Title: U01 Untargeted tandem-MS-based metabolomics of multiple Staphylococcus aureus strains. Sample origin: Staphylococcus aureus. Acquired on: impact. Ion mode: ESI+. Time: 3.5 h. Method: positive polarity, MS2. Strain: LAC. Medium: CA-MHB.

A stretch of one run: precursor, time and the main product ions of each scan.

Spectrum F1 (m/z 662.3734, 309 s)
[169.1335:78|185.1659:52|195.1124:49|197.1277:88|199.1064:69|209.0944:54|217.1344:49|227.1039:50|229.1558:151|245.1133:999|246.1172:83|296.1954:72|297.1875:57|298.1748:147|342.1819:136|343.1857:45|355.1587:56|397.2444:173|427.2672:50|455.2647:159|456.2666:46|472.2885:58|496.3130:186|497.3172:51|555.3290:54|583.3224:247|584.3271:67|593.3630:53]

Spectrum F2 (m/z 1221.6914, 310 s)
[169.1337:29|197.1287:45|296.1975:137|342.1817:73|395.2649:112|428.2100:33|455.2613:103|492.3185:63|583.3231:223|584.3289:101|585.3357:36|682.3947:33|683.3981:35|779.4529:29|781.4603:55|827.4295:723|828.4349:215|829.4370:84|849.5206:73|850.5336:37|926.4980:41|927.5175:29|977.5803:217|978.5859:113|979.6228:29|1025.5642:92|1026.5461:32|1221.6896:999]

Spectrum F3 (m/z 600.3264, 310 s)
[120.0784:555|136.0751:525|155.0828:377|169.1343:259|183.1491:946|197.1299:356|199.1086:288|212.1034:298|213.0887:279|217.1334:750|227.1067:423|229.1551:285|232.1289:368|235.1457:487|245.1194:999|252.1317:450|263.1395:468|266.1482:290|312.1530:334|329.1793:786|337.2262:880|338.1363:286|342.1829:421|344.1819:468|365.2162:759|441.2502:253|512.2872:314|583.3182:278]

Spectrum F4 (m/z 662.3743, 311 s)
[110.0712:73|120.0785:72|136.0753:85|169.1335:268|183.1485:140|185.1630:195|197.1295:182|211.1433:110|213.1596:166|217.1325:80|227.1055:83|229.1550:717|230.1131:147|230.1591:119|244.1297:293|245.1136:999|246.1166:124|296.1966:88|298.1734:254|342.1837:157|363.1808:126|397.2439:229|407.2060:145|455.2640:151|476.2585:169|496.3121:247|583.3250:271|584.3306:87]

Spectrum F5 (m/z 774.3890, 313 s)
[136.0743:25|172.1149:106|195.1134:25|216.0970:27|217.1335:25|226.1178:42|229.1560:86|230.1126:33|234.1083:26|244.1296:47|245.1127:92|319.1831:131|323.1709:47|331.1616:159|332.1645:28|342.1822:22|347.1769:136|348.1801:38|410.2035:23|428.2135:999|429.2162:202|430.2203:22|473.2765:43|474.2795:74|530.2957:24|583.3205:39|725.4199:27|774.3851:97]

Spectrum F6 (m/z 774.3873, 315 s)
[172.1156:87|195.1116:35|197.1259:35|199.1446:39|211.1436:52|217.0821:33|217.1333:61|226.1184:72|229.1553:140|230.1118:77|244.1304:146|245.1153:196|319.1833:117|331.1611:152|341.1826:38|347.1808:122|348.1795:49|365.2206:36|376.2227:43|428.2133:999|429.2151:232|430.2213:55|444.2318:41|473.2740:120|474.2777:192|475.2812:41|583.3227:56|774.3882:106]

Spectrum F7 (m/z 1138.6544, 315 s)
[213.1590:37|229.1516:51|310.2100:48|342.1842:80|344.1746:44|358.1991:93|359.2032:40|455.2670:103|583.3245:304|584.3215:157|653.4002:72|682.3903:72|683.3901:41|766.4855:109|767.4775:36|781.4613:361|782.4686:170|827.4330:412|828.4317:170|829.4486:47|894.5475:208|895.5458:98|926.5018:55|927.5063:51|940.5140:629|941.5172:296|942.5298:65|1138.6516:999]

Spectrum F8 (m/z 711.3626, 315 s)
[116.0695:188|136.0738:143|155.0830:133|183.1508:394|195.1113:169|201.1219:150|217.1336:212|226.1189:395|229.1563:369|230.1126:601|234.1070:247|244.1286:315|245.1273:175|252.1349:176|313.1498:168|323.1691:376|331.1592:330|337.2222:172|344.1779:136|391.2295:178|395.2258:144|428.2148:999|429.2090:286|453.2485:139|599.3187:161|601.3345:158|673.3405:327|698.3896:152]

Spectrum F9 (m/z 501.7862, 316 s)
[116.0700:47|120.0797:125|127.0855:97|136.0751:417|155.0805:287|183.1492:103|185.1639:496|211.1450:59|213.1606:188|217.1324:388|218.1382:49|229.1546:999|230.1572:138|233.1297:138|245.1281:277|261.1217:133|268.1663:42|286.1758:247|287.1761:54|302.1499:90|342.1836:40|358.2098:63|376.2224:43|383.2286:287|384.2314:61|388.1855:43|399.2018:125|408.1909:69]

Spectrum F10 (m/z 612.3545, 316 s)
[120.0800:170|171.1485:597|195.1115:124|197.1276:102|199.1077:509|199.1438:999|200.1471:108|217.1333:241|227.1028:551|229.1173:269|245.1262:304|247.1282:104|296.1968:82|298.2118:126|326.1712:107|342.1806:386|343.1850:114|344.1808:721|345.1845:141|358.2109:113|427.2699:187|455.2657:406|456.2681:123|472.2905:181|486.2700:142|555.3306:157|583.3226:705|584.3244:260]

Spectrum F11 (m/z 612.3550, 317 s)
[120.0804:196|171.1490:784|195.1123:157|197.1286:98|199.1078:442|199.1442:999|200.1468:99|217.1333:240|227.1025:611|229.1184:272|245.1270:385|247.1276:97|298.2122:85|326.1703:92|342.1806:407|343.1843:111|344.1812:717|345.1848:112|358.2125:167|427.2695:221|455.2634:419|456.2681:126|472.2901:253|486.2708:119|554.3309:84|555.3325:159|583.3224:614|584.3250:239]

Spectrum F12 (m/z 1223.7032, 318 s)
[342.1814:86|344.1827:81|395.2654:43|454.2295:44|455.2643:123|456.2688:35|472.2385:95|472.2900:40|486.2675:31|555.3368:34|583.3243:409|584.3278:138|585.3333:35|639.3853:56|682.3904:71|683.3959:32|752.4713:178|753.4739:84|781.4618:47|880.5305:552|881.5302:282|882.5305:79|926.4982:838|927.5004:424|928.5028:118|1025.5662:86|1026.5695:54|1223.7017:999]

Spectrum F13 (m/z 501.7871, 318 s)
[110.0713:347|120.0802:202|136.0735:419|155.0805:531|169.1319:104|183.1485:346|185.1657:398|197.1270:146|202.1577:112|211.1454:338|213.1579:277|217.1339:496|223.1531:105|229.1534:999|233.1326:140|245.1268:513|251.1508:163|259.1773:111|268.1669:111|286.1770:406|287.1463:129|287.1795:174|303.1545:111|371.2020:123|383.2271:263|384.2237:101|399.1999:208|461.2995:115]

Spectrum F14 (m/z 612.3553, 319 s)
[120.0794:253|171.1490:848|183.1131:117|183.1488:118|195.1124:128|197.1286:177|199.1080:548|199.1440:999|200.1462:153|209.0933:140|217.1339:237|227.1023:592|229.1183:359|245.1261:357|247.1290:109|326.1681:138|342.1805:500|343.1830:145|344.1805:881|345.1830:179|358.2124:168|427.2710:278|455.2670:484|472.2917:238|554.3365:107|555.3327:187|583.3221:781|584.3271:331]

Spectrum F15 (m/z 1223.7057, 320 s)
[199.1433:53|296.1984:62|342.1802:125|344.1853:94|395.2667:50|454.2401:50|455.2641:142|472.2415:99|555.3343:70|583.3239:360|584.3250:130|682.3883:78|683.4041:51|752.4660:200|753.4768:96|769.3503:51|781.4578:51|827.4364:68|880.5276:535|881.5291:314|882.5370:84|926.5010:791|927.5002:412|928.5112:92|1025.5568:72|1026.5540:46|1221.6901:49|1223.7053:999]

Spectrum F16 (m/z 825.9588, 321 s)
[169.1348:99|197.1280:157|199.1073:174|227.1030:421|229.1184:158|230.1134:377|245.1276:79|247.1296:86|296.1964:218|331.1607:161|342.1812:131|344.1818:999|345.1841:152|395.2653:138|397.2453:112|427.2697:78|454.2296:75|455.2658:197|496.3121:104|555.3304:84|583.3242:466|584.3246:180|608.3378:94|626.3503:167|707.4091:242|708.4081:127|725.4174:404|726.4226:195]

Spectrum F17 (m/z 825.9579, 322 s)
[169.1331:87|197.1280:201|199.1075:206|227.1027:408|229.1175:178|230.1135:299|245.1265:72|296.1969:231|298.1765:81|331.1612:180|342.1804:133|344.1812:999|345.1837:174|395.2647:130|397.2447:101|430.2303:83|455.2640:161|472.2904:75|496.3129:82|555.3285:83|583.3231:537|584.3251:189|608.3405:94|626.3495:159|707.4070:235|708.4053:121|725.4181:411|726.4225:179]

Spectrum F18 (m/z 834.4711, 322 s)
[169.1325:84|197.1283:172|199.1074:194|227.1026:355|229.1186:123|230.1138:472|245.1241:75|247.1297:76|296.1954:233|297.2025:63|298.1773:93|331.1606:240|344.1818:999|345.1840:165|395.2651:132|397.2458:84|455.2626:129|472.2907:78|496.3138:86|527.2799:72|583.3226:368|584.3251:144|608.3399:69|626.3483:175|707.4078:197|708.4089:135|725.4185:464|726.4211:187]

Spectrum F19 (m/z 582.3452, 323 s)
[120.0794:36|127.0868:59|130.0494:40|147.0765:258|155.0804:144|169.1338:36|183.1495:176|185.1690:28|211.1447:295|212.1484:58|217.1331:117|226.1192:43|227.1030:94|229.1553:77|231.1229:59|244.1291:999|245.1306:224|263.1359:27|268.1665:37|284.1343:54|310.2120:168|342.1847:30|360.1915:54|371.2066:45|399.1995:61|423.2926:39|484.2869:38|498.2710:57]

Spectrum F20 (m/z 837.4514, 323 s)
[169.1327:106|197.1284:145|199.1079:205|227.1037:369|229.1174:97|230.1134:590|231.1181:80|244.1278:148|247.1290:99|296.1960:229|298.1751:91|331.1605:315|342.1815:73|344.1810:999|345.1858:156|395.2646:119|397.2440:88|455.2615:137|496.3128:76|527.2777:79|583.3234:346|584.3257:145|626.3505:156|707.4044:172|708.4072:90|724.4396:87|725.4200:398|726.4166:138]

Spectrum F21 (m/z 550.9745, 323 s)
[119.0778:248|120.0802:263|169.1322:621|183.1477:308|185.1634:429|195.0777:289|197.1286:954|199.1067:639|200.1404:473|209.0921:257|213.1578:313|217.1328:819|227.1025:379|229.1173:355|229.1551:892|230.1136:586|231.1155:241|244.1317:365|245.1289:999|296.1981:445|331.1621:670|342.1817:496|344.1841:436|397.2445:254|455.2663:377|472.2857:382|486.2674:248|533.2352:312]

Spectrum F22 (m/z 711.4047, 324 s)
[197.1278:92|199.1076:411|227.1024:509|228.1048:70|229.1182:215|245.1251:73|247.1290:88|296.1972:94|298.1760:270|326.1719:66|342.1804:161|344.1811:999|345.1839:205|369.2495:81|397.2442:366|398.2466:91|427.2687:82|454.2293:67|455.2643:198|468.3172:73|472.2920:82|478.3002:62|496.3117:332|497.3161:102|555.3271:66|583.3224:389|584.3259:125|593.3643:72]

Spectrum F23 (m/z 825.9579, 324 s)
[197.1270:185|199.1072:230|227.1030:446|229.1187:149|230.1142:337|245.1258:112|247.1278:90|296.1975:261|331.1613:178|342.1805:128|344.1809:999|345.1844:202|395.2660:152|397.2444:130|430.2271:97|454.2274:91|455.2656:173|472.2921:120|496.3116:103|555.3293:72|583.3246:570|584.3260:181|608.3412:108|626.3516:170|707.4089:248|708.4070:113|725.4186:451|726.4202:196]

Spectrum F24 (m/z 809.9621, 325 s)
[195.1105:42|197.1278:30|200.1385:48|215.1426:21|228.1353:42|229.1528:24|263.1390:423|264.1420:63|296.1954:23|308.1966:27|360.1913:999|361.1947:245|362.1957:28|409.2464:39|459.2580:27|537.3012:24|620.3379:25|638.3483:68|639.3568:27]

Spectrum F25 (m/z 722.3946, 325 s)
[169.1330:130|171.1112:149|197.1279:243|199.1070:595|227.1019:729|228.1049:107|229.1179:217|229.1545:130|230.1157:101|244.1290:103|247.1295:97|296.1967:190|297.1881:96|298.1760:535|342.1815:157|344.1819:999|345.1841:256|369.2504:118|395.2647:102|397.2432:509|398.2484:136|455.2646:186|468.3133:97|496.3098:470|497.3138:130|583.3243:363|584.3285:152|722.3980:132]

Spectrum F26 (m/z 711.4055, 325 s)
[120.0806:66|197.1276:123|199.1076:409|227.1023:539|228.1056:87|229.1183:204|245.1257:90|247.1298:81|296.1978:82|297.1873:64|298.1758:261|326.1700:85|342.1811:170|344.1814:999|345.1832:160|345.7139:58|369.2480:71|397.2444:371|398.2474:85|427.2693:80|455.2639:167|468.3170:56|472.2935:58|496.3108:290|497.3143:85|583.3231:367|584.3267:115|593.3666:58]

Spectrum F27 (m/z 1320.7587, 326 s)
[169.1355:26|197.1280:53|296.1991:108|342.1796:40|344.1818:36|395.2613:59|427.2687:19|455.2675:77|456.2649:22|472.2397:24|492.3191:63|583.3231:186|584.3254:69|682.3913:29|736.4395:35|849.5223:104|850.5234:42|926.4072:26|926.4958:504|927.5010:308|928.5021:72|929.5004:19|977.5804:215|978.5887:106|979.5850:41|1025.5631:49|1026.5718:23|1320.7588:999]

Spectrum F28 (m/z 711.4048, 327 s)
[120.0807:69|169.1327:71|197.1278:89|199.1072:527|217.1345:78|227.1027:585|229.1178:222|229.1538:197|230.1184:82|244.1291:75|245.1255:124|247.1281:101|296.1956:125|298.1732:227|299.1768:89|326.1743:73|342.1817:173|344.1813:999|345.1848:165|397.2452:350|398.2455:89|455.2635:162|472.2950:71|496.3123:311|497.3152:85|583.3230:370|584.3293:132|593.3677:74]

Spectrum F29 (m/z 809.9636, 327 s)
[126.0552:29|195.1120:43|197.1265:33|200.1398:71|215.1382:30|228.1343:39|229.1550:42|244.1299:50|263.1391:379|264.1433:64|308.1991:51|325.1878:24|360.1915:999|361.1935:248|362.1956:33|383.2313:28|391.2408:25|409.2452:39|440.2509:22|467.2669:21|537.3036:30|638.3544:63|639.3538:36|764.4333:24]

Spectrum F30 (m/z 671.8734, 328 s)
[116.0731:127|120.0785:174|155.0804:128|167.1168:212|169.1336:717|197.1283:743|199.1058:272|217.1312:185|227.1032:638|228.1008:135|229.1155:240|229.1531:386|245.1307:124|296.1954:999|297.1989:336|310.0802:235|326.1735:250|342.1797:346|344.1830:871|345.1824:177|355.1644:126|367.2751:162|393.2497:174|395.2688:354|454.2293:143|455.2672:235|472.2313:147|583.3202:336]

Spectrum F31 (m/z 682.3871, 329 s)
[169.1335:98|173.1280:108|183.1472:104|197.1259:88|199.1086:57|213.0929:59|215.1386:77|226.1176:152|229.1539:102|230.1133:145|263.1392:640|264.1413:100|296.1982:114|331.1601:58|340.1605:254|360.1905:999|361.1961:190|391.2304:72|409.2480:65|425.2506:98|453.2469:190|459.2554:60|527.2840:66|537.2966:63|635.3546:87|638.3489:120|653.3596:64|654.3570:58]

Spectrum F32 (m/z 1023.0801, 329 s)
[226.1165:22|230.1143:22|263.1398:184|264.1422:25|340.1605:31|360.1911:999|361.1953:218|362.1974:32|453.2459:55|459.2612:43|540.2740:22|635.3466:39|636.3402:25|638.3544:36|653.3627:133|654.3621:55|933.5394:36]

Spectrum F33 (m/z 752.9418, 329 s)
[136.0743:49|169.1319:51|183.1479:102|195.1109:60|197.1280:53|211.1449:101|226.1166:50|229.1177:42|229.1558:286|230.1127:45|244.1282:41|245.1153:74|263.1391:581|264.1428:101|284.1389:40|308.1955:64|326.1716:40|344.1785:67|360.1923:999|361.1935:221|383.2234:80|395.2632:42|409.2462:48|541.2925:40|622.0308:77|638.3487:92|650.3914:38|751.4329:72]

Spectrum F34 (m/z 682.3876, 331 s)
[126.0559:96|169.1329:117|173.1275:153|183.1495:212|197.1287:226|199.1086:107|211.1421:99|226.1180:213|229.1559:145|230.1084:123|244.1268:122|245.1267:90|263.1383:917|264.1417:186|296.1949:195|308.1970:96|340.1603:512|341.1694:109|342.1838:92|360.1910:999|361.1949:269|391.2339:129|425.2466:137|453.2470:297|537.3006:120|622.0258:118|638.3438:136|653.3609:199]

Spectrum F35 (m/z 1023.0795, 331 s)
[197.1290:22|226.1191:28|229.1550:28|263.1389:219|264.1452:26|296.1966:21|340.1613:46|360.1916:999|361.1953:235|362.1971:35|453.2480:55|459.2610:43|460.2653:21|537.3094:22|635.3569:51|636.3433:25|638.3407:28|653.3614:135|654.3669:42]

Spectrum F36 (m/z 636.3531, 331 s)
[120.0798:480|166.0861:490|167.1211:97|171.1490:412|183.1466:125|195.1157:94|199.1081:270|199.1432:204|217.1321:180|227.1027:844|228.1060:154|229.1532:220|245.1282:227|265.1548:184|326.1710:208|341.1955:94|342.1814:334|358.2111:128|427.2678:237|455.2650:560|456.2675:176|472.2895:201|486.2710:179|491.2495:309|555.3243:155|583.3246:999|584.3245:369|585.3296:152]

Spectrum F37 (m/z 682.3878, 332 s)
[173.1259:130|183.1514:79|195.1116:65|197.1273:220|200.1407:70|211.1446:94|226.1183:180|227.1029:77|230.1139:66|244.1302:63|245.1141:69|263.1378:655|264.1411:63|296.1955:123|308.1967:102|340.1623:216|360.1909:999|361.1925:164|395.2669:69|409.2350:74|453.2459:174|454.2509:74|537.3049:85|540.2864:64|583.3248:79|635.3429:69|638.3430:104|653.3638:126]

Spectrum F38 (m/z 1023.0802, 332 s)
[197.1286:26|203.1017:21|226.1144:21|263.1395:204|264.1409:42|340.1623:51|360.1913:999|361.1964:237|362.1975:30|453.2487:57|454.2508:22|459.2578:49|540.2792:25|635.3546:38|636.3476:29|638.3458:32|653.3622:114|654.3660:41|933.5424:25]

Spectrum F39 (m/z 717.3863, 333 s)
[120.0798:110|169.1340:283|197.1286:83|217.1330:95|227.1010:75|229.1543:121|245.1134:999|246.1159:192|292.1279:102|296.1959:96|310.1399:228|342.1812:142|343.1858:88|355.1651:80|358.2122:92|381.2145:280|409.2063:510|410.2118:116|455.2646:217|472.2927:80|480.2820:131|486.2710:85|508.2775:342|509.2763:112|555.3273:87|583.3221:477|584.3298:175|607.3452:110]

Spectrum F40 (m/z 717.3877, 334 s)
[169.1333:322|186.0881:100|195.1125:120|197.1292:115|199.1053:83|217.1344:130|227.1026:88|229.1576:186|245.1141:999|246.1151:120|310.1407:132|342.1805:219|344.1778:93|365.2151:81|381.2132:307|382.2241:71|409.2094:578|410.2127:153|427.2666:79|455.2667:192|456.2721:72|472.2874:119|480.2838:81|508.2767:279|509.2801:132|555.3339:76|583.3237:454|584.3306:194]

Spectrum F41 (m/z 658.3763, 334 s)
[120.0793:86|169.1336:83|171.1495:69|183.1496:89|197.1281:127|211.1450:135|217.1347:190|227.1035:160|229.1532:85|245.1140:999|246.1170:149|296.1975:89|308.2031:81|342.1819:278|344.1798:71|355.1632:68|358.2128:84|409.2461:79|427.2721:82|428.2730:72|455.2644:171|472.2946:116|486.2701:93|555.3271:95|583.3249:402|584.3264:90|620.3401:86|638.3542:79]

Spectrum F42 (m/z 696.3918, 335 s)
[120.0803:107|155.1172:67|183.1123:81|195.1120:58|197.1273:64|200.1394:504|217.1329:90|228.1339:130|245.1140:999|246.1169:115|308.1963:81|314.1866:50|342.1814:236|343.1855:56|355.1592:71|358.2110:66|391.2354:50|409.2470:72|427.2694:97|455.2653:197|472.2915:106|486.2724:73|537.3044:85|555.3330:63|583.3218:343|584.3246:117|620.3378:65|638.3516:203]

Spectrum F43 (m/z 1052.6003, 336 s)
[148.0600:36|200.1387:68|228.1347:44|245.1129:999|246.1146:93|308.1967:42|342.1810:61|355.1608:60|373.1726:57|455.2644:78|472.2914:41|555.3295:30|583.3246:291|584.3256:109|638.3517:51|682.3903:34|818.9583:33|827.4297:363|828.4341:199|829.4370:45|849.4097:30|865.4825:43|926.5062:40|941.0123:195|941.5152:169|942.0117:80|1032.6058:57|1033.6178:50]

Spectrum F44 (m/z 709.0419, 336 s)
[86.0940:56|126.0549:74|141.1020:107|155.0786:45|155.1171:134|183.1131:146|183.1471:164|200.1400:999|201.1427:118|211.1433:105|226.1176:47|227.1027:70|228.1331:81|229.1531:94|244.1252:55|245.1128:199|308.1968:50|344.1812:89|409.2497:46|427.2668:49|433.1907:45|455.2627:50|583.3196:117|632.9973:460|633.3333:330|633.6636:253|634.0039:90|638.3495:63]

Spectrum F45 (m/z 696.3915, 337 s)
[120.0796:63|155.1174:74|167.1180:55|169.1318:58|183.1122:78|195.1127:94|197.1275:56|200.1389:417|217.1342:104|228.1340:114|245.1134:999|246.1174:123|308.1957:67|314.1853:57|342.1804:246|355.1595:48|409.2441:73|427.2703:91|455.2626:141|456.2691:55|472.2905:94|486.2694:52|537.3041:72|555.3299:59|583.3237:292|584.3243:102|620.3398:69|638.3516:146]

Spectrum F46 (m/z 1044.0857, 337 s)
[148.0612:24|200.1402:24|228.1342:24|245.1130:999|246.1168:117|308.1977:27|342.1807:59|355.1613:59|356.1486:34|373.1732:58|455.2652:75|456.2697:29|472.2911:55|486.2684:30|555.3276:37|583.3239:346|584.3286:107|585.3282:23|638.3517:54|682.3925:26|827.4282:407|828.4321:217|829.4360:42|865.4792:50|926.4966:33|933.5440:25|1032.6069:75|1033.6143:39]

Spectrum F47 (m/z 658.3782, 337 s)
[120.0800:132|126.0559:73|169.1335:114|183.1492:180|195.1165:86|197.1303:145|211.1434:134|217.1340:137|227.1023:68|229.1542:79|245.1139:999|246.1183:131|296.1944:72|308.1963:142|342.1829:267|343.1853:98|358.2144:98|427.2691:146|455.2620:241|456.2695:85|472.2921:115|486.2725:90|537.2981:92|583.3231:357|584.3270:151|620.3383:80|638.3516:143|650.3923:70]

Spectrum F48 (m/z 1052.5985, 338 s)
[200.1401:93|228.1338:44|245.1136:999|246.1162:118|308.1981:51|325.1856:44|342.1815:63|355.1606:72|356.1459:47|373.1709:81|409.2426:31|455.2648:91|472.2925:39|486.2606:31|583.3232:286|584.3214:92|638.3489:53|818.9543:38|827.4302:441|828.4324:197|829.4317:49|865.4674:41|926.5009:40|941.0109:161|941.5104:167|942.0137:91|942.5112:35|1032.6107:69]

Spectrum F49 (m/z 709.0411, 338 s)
[86.0969:137|141.1022:135|155.1158:147|169.1328:104|183.1130:136|183.1489:254|195.1124:91|197.1302:69|200.1391:999|201.1445:94|211.1443:108|215.1365:70|228.1344:181|229.1517:162|245.1148:199|308.1977:71|312.1906:72|337.2187:76|365.2200:62|425.2166:62|583.3206:66|584.3248:67|597.2899:61|632.9985:524|633.3311:347|633.6651:237|633.9985:134|638.3483:117]

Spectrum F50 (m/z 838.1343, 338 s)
[197.1272:47|217.1329:42|226.1187:110|245.1136:999|246.1164:123|296.1976:48|340.1603:175|342.1825:114|355.1615:51|425.2504:55|427.2715:52|453.2446:142|454.2515:46|455.2665:120|472.2904:72|537.3048:49|555.3269:41|583.3226:313|584.3253:101|635.3550:50|638.3494:99|653.3638:166|654.3675:57|793.4255:41|821.4199:226|822.4234:86|827.4299:136|828.4310:76]

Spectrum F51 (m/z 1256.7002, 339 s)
[245.1132:693|246.1162:102|340.1613:79|342.1793:76|355.1615:84|373.1703:92|453.2468:122|455.2652:125|472.2924:62|486.2680:56|522.2699:51|540.2742:69|555.3279:66|583.3250:531|584.3265:148|635.3519:126|636.3420:88|638.3532:63|653.3611:481|654.3661:131|682.3939:67|827.4287:999|828.4299:495|829.4371:124|926.5022:80|927.5024:49|1032.6152:94|1033.6101:63]
